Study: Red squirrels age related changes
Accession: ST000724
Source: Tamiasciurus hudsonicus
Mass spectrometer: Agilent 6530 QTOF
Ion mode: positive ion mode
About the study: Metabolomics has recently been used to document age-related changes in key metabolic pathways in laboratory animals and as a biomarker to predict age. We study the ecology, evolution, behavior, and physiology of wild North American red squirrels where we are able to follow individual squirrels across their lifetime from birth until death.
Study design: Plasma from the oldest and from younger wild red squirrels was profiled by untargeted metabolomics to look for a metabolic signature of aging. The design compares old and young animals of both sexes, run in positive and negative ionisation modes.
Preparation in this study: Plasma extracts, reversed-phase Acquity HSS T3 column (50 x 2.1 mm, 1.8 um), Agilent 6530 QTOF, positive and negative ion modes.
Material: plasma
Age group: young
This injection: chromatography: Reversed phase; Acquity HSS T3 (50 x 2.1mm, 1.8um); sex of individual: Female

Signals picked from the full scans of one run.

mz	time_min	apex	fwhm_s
142.990	24.65	3.3e3	6
394.263	24.65	2.4e3	3
415.776	24.65	2.2e3	3
205.987	24.65	2.1e3	4
413.768	24.65	2.1e3	6
887.538	24.65	2.0e3	11
110.009	24.65	1.9e3	5
822.050	24.65	1.7e3	5
173.961	24.66	4.7e3	6
414.773	24.66	3.4e3	4
780.068	24.66	3.3e3	5
778.557	24.66	3.0e3	13
174.958	24.66	2.7e3	5
167.008	24.66	2.6e3	7
429.768	24.66	1.7e3	3
127.958	24.67	6.1e3	5
478.330	24.67	5.8e3	8
824.554	24.67	3.8e3	8
405.769	24.67	3.0e3	3
798.056	24.67	3.0e3	3
126.987	24.67	2.5e3	5
113.976	24.67	2.3e3	5
789.061	24.67	2.0e3	4
381.352	24.67	3.2e3	5
910.536	24.67	2.1e3	4
591.263	24.68	7.8e3	6
827.549	24.68	2.7e3	4
802.561	24.68	1.7e3	10
901.719	24.69	2.7e3	6
823.565	24.69	2.5e3	6
841.056	24.69	2.4e3	4
795.045	24.69	1.9e3	12
828.557	24.70	4.3e3	7
925.516	24.70	3.1e3	11
909.545	24.70	2.9e3	10
718.574	24.70	1.9e3	7
844.062	24.70	1.9e3	5
832.060	24.72	3.1e3	8
627.534	24.72	2.4e3	12
800.583	24.72	2.3e3	4
829.577	24.72	3.1e3	6
937.516	24.72	1.7e3	5
436.777	24.73	5.3e3	6
361.168	24.74	1.9e3	8
363.179	24.74	1.8e3	9
417.769	24.75	7.9e3	5
823.586	24.75	4.2e3	5
814.574	24.75	3.9e3	6
844.567	24.75	2.8e3	10
824.565	24.75	2.1e3	5
751.546	24.75	2.0e3	5
839.559	24.75	1.7e3	5
605.279	24.76	4.0e3	6
643.295	24.76	3.6e3	6
823.063	24.76	3.1e3	3
386.765	24.76	2.9e3	6
820.063	24.77	4.6e3	5
530.360	24.77	3.7e3	4
825.556	24.77	3.6e3	10
764.553	24.77	2.8e3	6
821.055	24.77	2.4e3	5
167.012	24.77	2.4e3	7
830.069	24.77	2.2e3	5
816.573	24.77	6.1e3	11
337.166	24.77	5.2e3	3
492.345	24.77	4.8e3	5
795.062	24.77	3.7e3	3
814.058	24.77	2.8e3	3
874.535	24.77	2.2e3	5
776.568	24.77	2.2e3	11
414.756	24.77	2.2e3	5
800.566	24.78	4.5e3	5
433.766	24.78	3.3e3	9
413.762	24.78	2.5e3	9
700.528	24.78	1.7e3	4
913.529	24.78	1.7e3	4
798.055	24.79	5.8e3	5
817.062	24.80	4.4e3	9
730.538	24.80	2.5e3	5
806.042	24.80	1.8e3	8
433.267	24.81	3.5e3	7
812.046	24.81	2.7e3	5
799.059	24.82	2.2e3	9
421.756	24.82	7.0e3	6
813.043	24.82	6.8e3	5
813.563	24.82	6.0e3	3
506.361	24.82	5.9e3	6
619.294	24.82	5.2e3	6
868.538	24.82	2.7e3	10
806.053	24.82	1.9e3	4
796.063	24.83	3.4e3	6
335.153	24.83	3.0e3	7
837.574	24.83	2.1e3	6
419.756	24.84	3.9e3	6
403.774	24.84	3.0e3	6
886.514	24.84	2.5e3	5
784.058	24.84	1.9e3	3
825.055	24.84	1.9e3	6
824.579	24.84	1.8e3	5
764.526	24.85	4.3e3	3
